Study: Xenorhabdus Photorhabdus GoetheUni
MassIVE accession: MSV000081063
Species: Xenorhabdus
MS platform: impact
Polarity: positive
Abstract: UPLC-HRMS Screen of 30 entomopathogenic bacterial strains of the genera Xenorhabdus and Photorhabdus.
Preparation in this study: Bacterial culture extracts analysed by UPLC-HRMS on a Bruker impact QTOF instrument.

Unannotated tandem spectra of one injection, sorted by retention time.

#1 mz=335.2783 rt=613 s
m/z (Th)	RelativeIntensity
95.085	13
105.068	17
106.063	17
107.965	12
120.081	11
121.064	10
122.094	26
142.937	18
156.139	15
184.018	12
184.133	100
185.136	11
187.913	13
192.138	11
210.120	10
212.128	27
234.221	16
319.788	11

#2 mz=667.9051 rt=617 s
m/z (Th)	RelativeIntensity
138.090	55
139.093	6
140.105	5
143.081	5
166.086	100
167.090	8
168.102	5
215.137	5
237.123	85
238.126	13
239.138	6
286.178	5
308.196	28
309.200	6
336.191	50
337.194	8
369.213	7
449.275	13

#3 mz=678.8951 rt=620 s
m/z (Th)	RelativeIntensity
138.091	4
166.086	5
168.103	4
237.125	4
239.138	5
308.200	2
310.213	3
336.190	11
337.195	2
338.205	4
629.865	2
667.911	3
668.410	8
675.889	13
676.392	9
676.898	4
677.383	2
678.897	100

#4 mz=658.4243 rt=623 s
m/z (Th)	RelativeIntensity
140.105	13
166.086	12
168.102	52
169.105	6
211.144	6
237.123	11
239.139	81
240.140	12
286.175	10
308.198	8
310.212	37
311.215	7
336.191	9
338.207	100
339.210	15
451.291	31
452.294	10
658.426	16

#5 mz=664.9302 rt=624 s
m/z (Th)	RelativeIntensity
140.106	35
168.102	70
237.123	9
239.139	99
240.141	10
308.197	6
310.212	37
336.191	16
338.207	100
339.211	19
354.201	6
449.274	6
451.291	38
452.291	7
657.925	15
658.423	17
658.929	7
664.934	10

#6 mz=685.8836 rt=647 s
m/z (Th)	RelativeIntensity
140.105	5
141.111	3
168.101	12
215.140	6
239.139	20
310.211	3
338.208	8
386.704	5
387.706	3
458.251	3
578.815	4
614.319	3
680.908	7
681.412	29
681.911	12
682.409	3
683.883	6
685.885	100

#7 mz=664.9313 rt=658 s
m/z (Th)	RelativeIntensity
138.090	10
140.105	25
166.086	26
168.102	46
169.105	8
239.138	100
240.140	12
310.213	43
311.214	8
338.207	82
339.209	20
352.220	19
451.293	33
452.295	8
465.308	6
564.377	7
658.423	7
664.931	26

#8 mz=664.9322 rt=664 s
m/z (Th)	RelativeIntensity
140.105	26
154.121	6
168.102	100
169.105	12
182.117	15
211.143	10
213.159	6
239.139	98
240.140	13
253.155	18
286.178	7
300.190	7
310.212	37
338.207	71
339.209	11
352.224	11
371.229	7
451.291	14

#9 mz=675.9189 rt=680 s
m/z (Th)	RelativeIntensity
140.106	32
168.102	90
169.103	7
211.144	11
239.138	100
240.140	13
310.211	35
311.218	5
338.206	51
339.210	11
369.213	16
370.217	8
451.289	14

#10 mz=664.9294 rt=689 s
m/z (Th)	RelativeIntensity
140.105	18
154.121	11
168.102	38
169.106	6
182.117	24
239.139	90
240.143	11
286.174	10
310.213	41
311.215	8
338.207	100
339.208	25
340.213	4
357.213	6
451.292	34
452.293	11
564.375	6
664.932	31

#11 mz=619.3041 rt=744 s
m/z (Th)	RelativeIntensity
119.084	10
120.088	3
124.110	1
133.065	1
146.095	1
304.262	1
311.165	1
312.171	1
328.161	1
337.310	2
437.193	1
485.233	1
598.324	1
601.298	6
602.298	2
603.288	1
616.491	1
619.305	100

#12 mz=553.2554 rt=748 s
m/z (Th)	RelativeIntensity
119.084	61
120.087	20
133.063	8
134.067	5
263.127	4
264.131	3
419.182	3
532.276	3
553.256	100

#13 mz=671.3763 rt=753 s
m/z (Th)	RelativeIntensity
133.084	14
223.153	40
267.124	26
313.273	9
323.185	45
337.290	27
338.295	10
342.268	100
342.770	75
343.271	44
343.766	13
371.265	21
372.262	9
489.252	14
527.299	12
528.296	9
545.308	10
669.328	12

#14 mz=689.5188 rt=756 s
m/z (Th)	RelativeIntensity
239.236	7
313.273	9
353.265	72
354.269	100
355.272	60
356.275	8
359.244	23
359.746	10
360.242	10
360.744	4
524.383	7
525.383	4

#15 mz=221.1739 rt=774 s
m/z (Th)	RelativeIntensity
95.085	19
96.078	20
96.935	68
97.061	18
97.944	46
103.956	18
105.069	20
111.079	21
113.867	19
113.937	23
114.947	63
117.927	26
125.984	20
137.963	100
141.933	20
141.957	18
191.004	19
207.035	22

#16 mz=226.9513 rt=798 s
m/z (Th)	RelativeIntensity
96.936	68
97.943	35
113.939	21
114.946	16
117.056	100
118.063	50
126.965	20
130.065	23
131.072	20
132.043	17
132.079	20
137.963	24
138.967	18
141.934	41
143.072	20
144.079	55
145.087	17
155.975	23

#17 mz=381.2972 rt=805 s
m/z (Th)	RelativeIntensity
95.083	8
107.964	10
109.100	11
111.116	9
128.954	6
131.002	7
132.088	6
133.084	11
158.094	6
175.031	9
198.149	8
226.950	8
231.044	7
265.151	6
268.270	10
286.283	8
325.329	8
381.299	100

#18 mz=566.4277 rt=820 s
m/z (Th)	RelativeIntensity
95.083	12
109.098	8
226.952	20
241.022	8
254.144	11
267.269	21
268.271	9
341.304	35
387.275	100
387.778	40
388.277	24
388.773	24
389.275	12
415.236	16
433.246	12
491.270	8
507.280	20
509.282	9

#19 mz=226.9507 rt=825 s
m/z (Th)	RelativeIntensity
96.936	50
114.946	34
115.084	12
116.972	13
117.056	61
118.063	64
119.068	26
127.972	13
130.063	100
131.071	22
132.077	18
132.956	20
137.962	17
141.935	28
144.079	43
145.087	24
155.976	18
156.975	21

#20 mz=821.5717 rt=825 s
m/z (Th)	RelativeIntensity
112.085	29
119.084	49
120.087	4
141.112	100
142.115	8
146.095	5
679.454	4
681.471	12
682.473	6
722.498	12
723.499	7

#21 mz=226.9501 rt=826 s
m/z (Th)	RelativeIntensity
96.935	78
106.065	43
114.946	26
117.056	60
118.064	53
125.942	39
130.064	100
131.070	23
132.045	27
132.074	18
137.963	32
141.934	25
144.080	98
145.088	76
146.091	18
155.976	51
158.096	20
181.098	21

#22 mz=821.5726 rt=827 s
m/z (Th)	RelativeIntensity
98.070	6
112.085	33
119.084	53
120.088	4
141.112	100
142.114	4
681.472	17
682.477	5
722.499	16
723.503	6

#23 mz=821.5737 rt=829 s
m/z (Th)	RelativeIntensity
98.069	7
112.085	32
119.084	52
120.088	6
141.112	100
142.115	7
679.457	4
681.472	14
682.476	6
722.500	15
723.502	8

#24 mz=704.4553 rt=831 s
m/z (Th)	RelativeIntensity
119.084	40
120.088	14
121.091	2
129.052	2
135.081	3
136.081	2
158.964	8
226.952	25
362.928	5
369.212	2
430.912	2
563.503	3
683.477	3
684.480	2
704.457	100

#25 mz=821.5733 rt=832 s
m/z (Th)	RelativeIntensity
98.069	5
112.085	32
119.084	58
120.087	7
141.112	100
142.115	7
679.457	4
681.471	14
682.475	7
722.498	14
723.501	7

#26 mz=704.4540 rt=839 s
m/z (Th)	RelativeIntensity
119.084	43
120.088	19
129.053	2
135.079	2
158.964	3
226.951	8
362.927	2
683.479	6
704.457	100

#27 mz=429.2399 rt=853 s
m/z (Th)	RelativeIntensity
95.084	5
129.987	6
158.964	100
226.951	82
311.287	5

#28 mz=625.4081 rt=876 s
m/z (Th)	RelativeIntensity
111.043	4
119.084	100
120.088	10
129.984	6
158.965	10
226.952	10
439.205	11
495.266	17
551.328	13
552.329	7
607.390	14
608.394	5

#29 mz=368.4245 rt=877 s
m/z (Th)	RelativeIntensity
144.081	1
151.095	1
184.889	2
210.130	1
255.082	1
365.137	1
368.424	100

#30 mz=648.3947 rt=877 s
m/z (Th)	RelativeIntensity
98.983	21
106.950	10
107.966	16
119.084	65
120.086	21
129.986	14
133.085	15
158.964	16
164.920	16
177.113	10
226.952	100
232.906	14
242.924	16
243.943	20
265.960	18
379.915	10
443.309	11
648.396	76
